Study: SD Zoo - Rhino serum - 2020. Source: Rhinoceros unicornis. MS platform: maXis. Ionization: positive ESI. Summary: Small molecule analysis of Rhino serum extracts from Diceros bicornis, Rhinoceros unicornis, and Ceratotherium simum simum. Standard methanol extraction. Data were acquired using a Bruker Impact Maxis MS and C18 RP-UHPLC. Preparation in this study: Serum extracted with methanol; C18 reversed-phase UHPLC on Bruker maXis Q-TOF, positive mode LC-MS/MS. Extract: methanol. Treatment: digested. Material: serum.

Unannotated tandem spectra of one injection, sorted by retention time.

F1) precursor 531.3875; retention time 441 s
123.041(0.067)
177.087(0.045)
181.079(0.044)
193.083(0.048)
219.099(0.061)
251.129(0.065)
311.154(0.065)
407.312(0.043)
528.831(0.097)
531.388(1.000)

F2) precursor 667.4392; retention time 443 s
132.986(0.044)
343.222(0.085)
345.235(0.094)
665.427(0.052)
665.488(0.066)
667.441(1.000)

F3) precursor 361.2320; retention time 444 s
133.066(0.065)
149.022(0.051)
163.029(0.090)
164.041(0.927)
165.048(1.000)
166.046(0.168)
167.042(0.092)
361.231(0.794)

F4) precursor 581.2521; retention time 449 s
109.104(0.022)
123.042(0.043)
171.113(0.022)
181.082(0.022)
209.076(0.031)
223.092(0.030)
235.136(0.021)
253.111(0.023)
291.150(0.029)
343.227(0.033)
403.209(0.023)
579.314(0.032)
579.370(0.088)
581.250(1.000)

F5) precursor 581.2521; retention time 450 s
82.947(0.036)
113.057(0.050)
115.075(0.040)
140.043(0.034)
153.051(0.033)
181.083(0.035)
193.082(0.054)
205.087(0.034)
209.077(0.045)
295.115(0.040)
307.158(0.045)
579.370(0.144)
581.252(1.000)

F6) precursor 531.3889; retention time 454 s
123.042(0.043)
129.048(0.034)
137.057(0.041)
201.111(0.031)
209.081(0.036)
255.121(0.034)
273.171(0.032)
339.156(0.031)
531.384(1.000)

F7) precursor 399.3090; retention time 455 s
157.016(0.068)
197.079(0.045)
209.080(0.105)
281.139(0.035)
343.220(0.088)
399.309(1.000)

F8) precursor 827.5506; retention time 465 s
197.082(0.033)
253.070(0.032)
253.100(0.027)
255.121(0.027)
827.550(1.000)

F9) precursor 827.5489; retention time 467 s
197.080(0.057)
209.077(0.048)
239.093(0.051)
263.131(0.051)
291.160(0.051)
827.550(1.000)

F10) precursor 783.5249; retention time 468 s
179.110(0.037)
235.092(0.037)
237.106(0.046)
427.244(0.036)
781.525(0.037)
783.529(1.000)

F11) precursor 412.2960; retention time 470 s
80.950(0.052)
137.058(0.074)
165.050(0.087)
181.081(0.038)
209.077(0.113)
223.092(0.086)
283.266(0.041)
295.196(0.122)
313.204(0.064)
331.213(0.123)
353.259(0.039)
376.318(1.000)
377.323(0.252)

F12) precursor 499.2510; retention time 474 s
123.041(1.000)
163.074(0.426)
165.049(0.494)
179.073(0.506)
181.085(0.960)
195.100(0.522)
223.097(0.506)
235.130(0.737)
253.104(0.355)
267.126(0.327)
279.162(0.395)
411.233(0.359)
497.348(0.442)
499.252(0.478)

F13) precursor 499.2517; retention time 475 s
123.041(1.000)
137.056(0.460)
165.092(0.413)
179.068(0.921)
181.085(0.879)
195.100(0.439)
197.079(0.550)
221.074(0.577)
221.116(0.482)
235.134(0.492)
237.111(0.910)
311.145(0.767)
325.160(0.471)
497.265(0.593)

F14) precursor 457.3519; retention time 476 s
123.041(0.108)
123.080(0.035)
164.079(0.043)
179.069(0.049)
181.083(0.061)
237.108(0.050)
267.122(0.057)
269.135(0.042)
295.146(0.060)
329.164(0.040)
343.226(0.032)
345.241(0.041)
457.351(1.000)

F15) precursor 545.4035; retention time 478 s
123.042(0.039)
125.021(0.017)
169.085(0.023)
209.074(0.018)
237.105(0.016)
271.105(0.018)
295.146(0.019)
354.198(0.020)
355.176(0.016)
545.402(1.000)

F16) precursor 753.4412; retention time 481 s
397.189(0.020)
751.473(0.022)
753.439(1.000)

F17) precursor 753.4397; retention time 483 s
197.077(0.022)
209.081(0.021)
367.164(0.016)
376.320(0.017)
397.181(0.016)
399.196(0.028)
437.214(0.022)
441.204(0.018)
481.285(0.017)
519.269(0.021)
753.441(1.000)

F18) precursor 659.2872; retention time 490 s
123.043(0.048)
137.058(0.053)
197.077(0.038)
223.088(0.046)
237.113(0.042)
357.146(0.041)
657.372(0.042)
657.457(0.038)
659.286(1.000)

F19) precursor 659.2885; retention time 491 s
163.070(0.049)
195.097(0.055)
295.150(0.062)
311.148(0.055)
391.166(0.073)
657.467(0.049)
659.286(1.000)

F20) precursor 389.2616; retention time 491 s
137.058(0.057)
163.035(0.060)
164.042(0.388)
165.048(1.000)
166.050(0.059)
389.261(0.809)

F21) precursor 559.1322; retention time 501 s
123.038(0.072)
179.068(0.064)
181.079(0.066)
195.100(0.050)
197.080(0.050)
211.095(0.050)
223.090(0.058)
237.110(0.081)
281.134(0.047)
295.153(0.067)
557.414(0.067)
559.134(1.000)

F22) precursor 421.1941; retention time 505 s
90.978(0.022)
95.089(0.019)
123.042(0.033)
164.039(0.029)
193.084(0.032)
251.121(0.039)
321.103(0.021)
363.157(0.028)
393.200(0.036)
394.206(0.021)
405.155(0.028)
418.327(0.019)
419.267(0.029)
421.194(1.000)

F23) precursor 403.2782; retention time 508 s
109.100(0.060)
123.041(0.058)
164.041(0.515)
165.048(0.843)
166.050(0.149)
191.065(0.053)
360.318(0.052)
403.279(1.000)

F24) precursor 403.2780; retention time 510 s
123.043(0.109)
137.056(0.076)
164.040(0.320)
165.047(0.669)
166.051(0.058)
197.079(0.077)
403.278(1.000)

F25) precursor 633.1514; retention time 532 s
123.043(0.086)
137.056(0.048)
181.080(0.076)
195.102(0.055)
197.076(0.048)
209.077(0.047)
223.066(0.086)
253.105(0.068)
325.162(0.046)
357.064(0.066)
358.069(0.069)
631.307(0.045)
631.482(0.052)
633.150(1.000)

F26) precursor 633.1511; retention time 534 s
123.042(0.031)
167.068(0.020)
181.085(0.050)
193.081(0.026)
197.076(0.028)
253.142(0.021)
255.120(0.029)
277.143(0.019)
329.159(0.033)
355.067(0.025)
357.070(0.035)
385.185(0.019)
630.338(0.020)
633.150(1.000)

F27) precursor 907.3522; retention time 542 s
119.085(0.014)
123.041(0.017)
193.083(0.014)
263.128(0.016)
295.153(0.015)
515.199(0.019)
907.350(1.000)

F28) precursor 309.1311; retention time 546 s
83.085(0.475)
88.077(0.415)
97.101(0.618)
102.092(0.359)
107.086(0.345)
114.092(0.375)
123.043(0.651)
123.080(0.475)
193.083(0.359)
237.110(0.389)
249.109(0.445)
251.126(1.000)
307.154(0.525)
309.131(0.465)

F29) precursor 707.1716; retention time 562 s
123.040(0.055)
137.057(0.064)
184.886(0.035)
209.080(0.044)
237.111(0.034)
295.153(0.045)
325.164(0.039)
327.139(0.040)
356.066(0.036)
357.070(0.040)
369.189(0.041)
385.185(0.041)
705.363(0.043)
707.169(1.000)

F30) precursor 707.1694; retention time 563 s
73.046(0.022)
90.975(0.024)
193.085(0.032)
197.079(0.034)
223.067(0.037)
237.108(0.026)
255.121(0.023)
357.067(0.056)
368.205(0.027)
369.179(0.028)
395.205(0.024)
704.555(0.021)
705.532(0.023)
707.167(1.000)
